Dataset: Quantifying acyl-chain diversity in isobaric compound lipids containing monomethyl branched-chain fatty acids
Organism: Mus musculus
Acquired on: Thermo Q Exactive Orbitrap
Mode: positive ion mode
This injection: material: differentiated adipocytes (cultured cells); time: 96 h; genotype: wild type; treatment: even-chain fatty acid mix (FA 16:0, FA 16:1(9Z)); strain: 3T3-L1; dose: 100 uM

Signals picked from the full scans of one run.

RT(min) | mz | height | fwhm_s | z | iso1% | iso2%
19.81 | 724.5684 | 1.3e6 | 6 | 1 | 40 | -
19.81 | 576.4954 | 9.1e5 | 3 | - | - | -
19.81 | 807.6309 | 5.1e5 | 5 | - | - | -
19.81 | 370.3541 | 5.0e5 | 10 | - | - | -
19.81 | 605.3160 | 3.5e5 | 5 | - | - | -
19.83 | 792.5525 | 2.7e6 | 7 | 1 | 58 | -
19.83 | 790.5710 | 1.8e6 | 6 | 1 | 48 | -
19.83 | 678.5056 | 1.7e6 | 6 | 1 | 44 | -
19.83 | 816.5870 | 1.4e6 | 6 | 1 | 72 | -
19.83 | 236.0833 | 7.7e5 | 4 | - | - | -
19.83 | 606.5084 | 5.0e5 | 7 | - | - | -
19.83 | 897.5461 | 4.9e5 | 5 | 1 | 40 | -
19.83 | 820.5813 | 4.5e5 | 6 | - | - | -
19.84 | 794.5662 | 3.9e6 | 7 | 1 | 56 | -
19.84 | 788.5185 | 3.3e6 | 5 | 1 | 56 | 15
19.84 | 625.5180 | 1.3e6 | 6 | 1 | 44 | -
19.84 | 758.5117 | 6.5e5 | 4 | - | - | -
19.84 | 686.5116 | 5.1e5 | 8 | 1 | 39 | -
19.84 | 1532.0680 | 5.0e5 | 3 | 1 | 133 | -
19.84 | 839.5629 | 4.7e5 | 11 | - | - | -
19.84 | 713.5297 | 4.6e5 | 8 | - | - | -
19.84 | 844.6431 | 4.5e5 | 7 | 1 | 46 | -
19.84 | 433.3307 | 3.7e5 | 41 | - | - | -
19.85 | 550.6279 | 3.8e6 | 8 | 1 | 42 | 8
19.85 | 406.2524 | 3.7e6 | 9 | 1 | 31 | -
19.85 | 685.4351 | 3.2e6 | 6 | 1 | 52 | -
19.85 | 820.6206 | 2.7e6 | 7 | 1 | 52 | -
19.85 | 369.3511 | 1.8e6 | 10 | - | - | -
19.85 | 704.5557 | 1.6e6 | 4 | 1 | 42 | -
19.85 | 603.5336 | 1.2e6 | 9 | 1 | 57 | -
19.85 | 860.6134 | 1.1e6 | 7 | 1 | 65 | -
19.85 | 495.2651 | 8.4e5 | 6 | - | - | -
19.85 | 532.5089 | 5.9e5 | 5 | 1 | 43 | -
19.85 | 682.5604 | 5.8e5 | 10 | - | - | -
19.85 | 251.0461 | 4.7e5 | 8 | - | - | -
19.85 | 367.3352 | 3.3e5 | 11 | - | - | -
19.85 | 705.5880 | 3.3e5 | 6 | - | - | -
19.87 | 1342.9273 | 4.0e6 | 5 | 1 | 93 | 41
19.87 | 707.4932 | 3.6e6 | 6 | - | - | -
19.87 | 706.4952 | 3.4e6 | 6 | - | - | -
19.87 | 726.5034 | 2.9e6 | 5 | 1 | 48 | -
19.87 | 832.5816 | 2.8e6 | 7 | 1 | 74 | -
19.87 | 563.5030 | 2.7e6 | 6 | 1 | 41 | -
19.87 | 607.3906 | 2.4e6 | 6 | 1 | 40 | -
19.87 | 714.5879 | 2.0e6 | 5 | 1 | 49 | -
19.87 | 820.7382 | 2.0e6 | 3 | 1 | 45 | -
19.87 | 822.7534 | 1.9e6 | 3 | 1 | 56 | -
19.87 | 383.1399 | 1.9e6 | 6 | 1 | 27 | -
19.87 | 848.7678 | 1.6e6 | 4 | 1 | 53 | -
19.87 | 439.2029 | 1.5e6 | 5 | 1 | 25 | -
19.87 | 1325.8996 | 1.2e6 | 4 | 1 | 94 | 33
19.87 | 703.5746 | 1.1e6 | 5 | - | - | -
19.87 | 721.5069 | 1.0e6 | 5 | - | - | -
19.87 | 804.5889 | 8.3e5 | 6 | - | - | -
19.87 | 846.7511 | 8.3e5 | 3 | - | - | -
19.87 | 1470.0493 | 7.9e5 | 5 | 1 | 114 | 69
19.87 | 800.6070 | 7.6e5 | 18 | - | - | -
19.87 | 822.5385 | 5.9e5 | 5 | 1 | 71 | -
19.87 | 876.8001 | 5.8e5 | 8 | - | - | -
19.87 | 712.5275 | 5.4e5 | 8 | - | - | -
19.87 | 851.7890 | 5.3e5 | 6 | - | - | -
19.87 | 818.7206 | 5.2e5 | 8 | - | - | -
19.87 | 1568.1590 | 4.9e5 | 16 | 1 | 135 | -
19.87 | 753.5234 | 4.6e5 | 3 | - | - | -
19.87 | 787.5546 | 4.3e5 | 8 | - | - | -
19.87 | 551.3273 | 4.1e5 | 7 | - | - | -
19.87 | 1496.0647 | 3.7e5 | 4 | - | - | -
19.88 | 778.5906 | 3.5e6 | 7 | 1 | 60 | 92
19.88 | 856.5809 | 2.2e6 | 4 | 1 | 43 | 20
19.88 | 694.4959 | 2.1e6 | 6 | 1 | 43 | 42
19.88 | 1435.0576 | 4.8e5 | 3 | - | - | -
19.88 | 861.6654 | 3.2e5 | 5 | - | - | -
19.90 | 696.5754 | 1.0e6 | 6 | 1 | 39 | -
19.90 | 1408.0374 | 8.8e5 | 3 | 1 | 62 | -
19.90 | 589.5196 | 8.2e5 | 8 | 1 | 58 | -
19.90 | 1595.1771 | 5.6e5 | 4 | - | - | -
19.90 | 1618.1757 | 5.6e5 | 3 | - | - | -
19.91 | 746.5109 | 2.8e6 | 7 | 1 | 33 | -
19.91 | 1428.0409 | 1.3e6 | 5 | 1 | 101 | 57
19.91 | 708.5754 | 1.1e6 | 9 | 1 | 53 | -
19.91 | 776.5194 | 8.8e5 | 5 | - | - | -
19.91 | 1489.1018 | 4.5e5 | 8 | - | - | -
19.91 | 1515.1206 | 3.5e5 | 9 | - | - | -
19.92 | 1454.0578 | 1.3e6 | 5 | 1 | 80 | 34
19.92 | 1478.0565 | 1.1e6 | 4 | 1 | 88 | 69
19.92 | 1508.1035 | 1.0e6 | 4 | 1 | 83 | -
19.92 | 613.5186 | 8.0e5 | 6 | 1 | 55 | -
19.92 | 434.2658 | 5.0e5 | 7 | - | - | -
19.94 | 1448.0468 | 2.6e6 | 4 | 1 | 90 | 57
19.94 | 1474.0625 | 2.2e6 | 5 | 1 | 99 | 44
19.94 | 364.2604 | 1.3e6 | 6 | 1 | 19 | -
19.94 | 1398.0320 | 1.0e6 | 6 | 1 | 91 | 55
19.94 | 361.2729 | 9.1e5 | 6 | - | - | -
19.94 | 266.2837 | 7.6e5 | 5 | - | - | -
19.94 | 533.4920 | 7.2e5 | 6 | - | - | -
19.94 | 1504.0726 | 5.4e5 | 4 | 1 | 91 | -
19.94 | 1558.1160 | 4.8e5 | 3 | - | - | -
19.94 | 1534.1153 | 4.7e5 | 8 | 1 | 118 | -
19.94 | 1594.1776 | 4.2e5 | 8 | - | - | -
19.94 | 502.2921 | 3.8e5 | 5 | - | - | -
19.95 | 780.5527 | 3.0e6 | 8 | 1 | 52 | -
19.95 | 719.6062 | 1.5e6 | 6 | 1 | 53 | -
19.95 | 484.2817 | 1.2e6 | 8 | 1 | 32 | -
19.95 | 609.5234 | 8.9e5 | 8 | 1 | 44 | -
19.95 | 825.6492 | 8.2e5 | 7 | 1 | 58 | -
19.95 | 1424.0479 | 7.9e5 | 5 | 1 | 95 | 55
19.95 | 1518.1493 | 6.8e5 | 4 | 1 | 94 | -
19.95 | 390.2762 | 5.3e5 | 7 | - | - | -
19.95 | 819.6082 | 3.7e5 | 5 | - | - | -
19.95 | 559.5080 | 3.4e5 | 6 | - | - | -
19.97 | 1458.0895 | 1.9e6 | 5 | 1 | 88 | 65
19.97 | 772.5254 | 1.6e6 | 8 | 1 | 52 | -
19.97 | 1500.0781 | 7.6e5 | 5 | 1 | 110 | 44
19.97 | 1408.0741 | 6.5e5 | 4 | 1 | 65 | -
19.97 | 1465.1031 | 3.8e5 | 3 | - | - | -
19.98 | 1484.1047 | 3.3e6 | 6 | 1 | 101 | 46
19.98 | 1468.1316 | 3.1e6 | 5 | 1 | 90 | 50
19.98 | 757.5513 | 1.3e6 | 9 | - | - | -
19.98 | 1434.0889 | 8.8e5 | 6 | 1 | 89 | 33
19.98 | 1544.1560 | 6.6e5 | 13 | 1 | 111 | -
19.98 | 851.6618 | 4.1e5 | 7 | - | - | -
19.98 | 1506.0793 | 3.6e5 | 7 | - | - | -
20.00 | 521.4557 | 1.0e6 | 9 | 1 | 40 | -
20.01 | 1510.1208 | 2.8e6 | 6 | 1 | 100 | 47
20.01 | 556.4927 | 1.2e6 | 8 | 1 | 48 | -
20.01 | 822.6005 | 8.7e5 | 8 | 1 | 70 | -
20.01 | 632.5234 | 7.8e5 | 7 | - | - | -
20.01 | 1536.1340 | 7.6e5 | 8 | 1 | 136 | 58
20.01 | 782.6014 | 5.1e5 | 13 | - | - | -
20.01 | 285.2418 | 5.0e5 | 6 | - | - | -
20.01 | 1514.1173 | 4.4e5 | 9 | - | - | -
20.01 | 890.6584 | 4.2e5 | 3 | - | - | -
20.02 | 591.5347 | 8.2e5 | 8 | 1 | 54 | -
20.02 | 1464.1317 | 5.4e5 | 7 | 1 | 107 | -
20.02 | 1516.1278 | 4.9e5 | 6 | - | - | -
20.05 | 1574.1971 | 7.4e5 | 7 | - | - | -
20.05 | 1542.1423 | 7.3e5 | 8 | - | - | -
20.05 | 753.5898 | 7.0e5 | 5 | - | - | -
20.05 | 783.6071 | 3.6e5 | 9 | - | - | -
20.05 | 552.5714 | 3.4e5 | 8 | - | - | -
20.07 | 799.6027 | 2.8e6 | 20 | - | - | -
20.07 | 1491.1858 | 1.9e6 | 6 | 1 | 78 | 44
20.07 | 1543.1443 | 1.2e6 | 6 | - | - | -
20.07 | 587.4642 | 4.6e5 | 13 | - | - | -
20.07 | 383.3300 | 3.7e5 | 10 | - | - | -
20.08 | 565.4820 | 1.2e6 | 7 | - | - | -
20.08 | 798.5406 | 7.2e5 | 16 | 1 | 58 | -
20.08 | 220.6942 | 5.8e5 | 9 | - | - | -
20.08 | 676.5265 | 5.2e5 | 4 | - | - | -
20.10 | 753.5603 | 2.1e6 | 6 | - | - | -
20.10 | 760.6774 | 1.9e6 | 8 | 1 | 48 | -
20.10 | 761.6453 | 1.4e6 | 10 | - | - | -
20.10 | 756.5902 | 1.3e6 | 9 | 1 | 43 | -
20.10 | 844.6397 | 6.0e5 | 6 | - | - | -
20.10 | 1513.1327 | 5.7e5 | 11 | - | - | -
20.11 | 778.5674 | 9.1e5 | 14 | - | - | -
20.11 | 584.4885 | 5.1e5 | 10 | - | - | -
20.11 | 1220.3428 | 4.9e5 | 6 | 1 | 105 | -
20.11 | 1502.1150 | 4.7e5 | 6 | 1 | 99 | -
20.12 | 1596.1934 | 1.3e6 | 6 | 1 | 95 | 53
20.12 | 1528.1302 | 3.6e5 | 6 | 1 | 100 | -
20.14 | 1552.1303 | 1.1e6 | 6 | 1 | 118 | 56
20.14 | 1222.3437 | 6.5e5 | 5 | 1 | 96 | -
20.14 | 1620.1934 | 6.0e5 | 4 | 1 | 80 | 96
20.14 | 523.5189 | 3.7e5 | 10 | - | - | -
20.15 | 762.5438 | 1.9e6 | 4 | 1 | 57 | -
20.15 | 666.6388 | 1.5e6 | 6 | 1 | 46 | -
20.15 | 651.5339 | 3.5e5 | 6 | 1 | 66 | -
20.15 | 1473.1082 | 3.4e5 | 3 | - | - | -
20.17 | 820.6422 | 3.6e6 | 7 | 1 | 57 | 19
20.17 | 832.5821 | 2.0e6 | 9 | 1 | 68 | -
20.17 | 783.6362 | 1.2e6 | 7 | 1 | 52 | -
20.17 | 889.5802 | 7.5e5 | 7 | 1 | 57 | -
20.17 | 906.6061 | 6.5e5 | 6 | 1 | 54 | -
20.17 | 1508.1622 | 3.8e5 | 5 | 1 | 107 | -
20.18 | 610.5032 | 2.4e6 | 7 | 1 | 39 | 8
20.18 | 816.6075 | 1.1e6 | 5 | 1 | 34 | -
20.18 | 814.5314 | 8.4e5 | 6 | 1 | 51 | -
20.18 | 758.6039 | 7.7e5 | 4 | 1 | 52 | -
20.18 | 264.2679 | 5.9e5 | 6 | - | - | -
20.18 | 638.5352 | 5.2e5 | 5 | 1 | 33 | -
20.18 | 842.6229 | 4.0e5 | 6 | 1 | 46 | -
20.18 | 861.6696 | 3.2e5 | 5 | - | - | -
20.20 | 560.5006 | 1.8e6 | 6 | 1 | 38 | 7
20.20 | 625.6231 | 9.0e5 | 5 | 1 | 38 | -
20.20 | 639.6390 | 4.9e5 | 5 | 1 | 49 | -
20.20 | 858.5970 | 4.7e5 | 4 | 1 | 45 | -
20.20 | 736.5425 | 3.2e5 | 8 | - | - | -
20.21 | 764.5733 | 1.2e6 | 12 | - | - | -
20.21 | 846.6577 | 3.4e5 | 7 | - | - | -
20.23 | 684.2025 | 2.0e6 | 8 | 1 | 61 | 42
20.23 | 692.5214 | 1.5e6 | 7 | 1 | 38 | 11
20.23 | 776.5575 | 1.4e6 | 9 | 1 | 48 | -
20.23 | 803.5429 | 3.3e5 | 7 | - | - | -
20.24 | 608.5242 | 1.2e6 | 11 | 1 | 40 | -
20.24 | 584.5605 | 9.2e5 | 7 | 1 | 42 | -
20.24 | 779.6029 | 6.3e5 | 5 | 1 | 34 | -
20.24 | 696.6488 | 4.9e5 | 7 | - | - | -
20.24 | 697.6536 | 3.6e5 | 7 | - | - | -
20.25 | 808.5818 | 3.3e6 | 7 | 1 | 50 | -
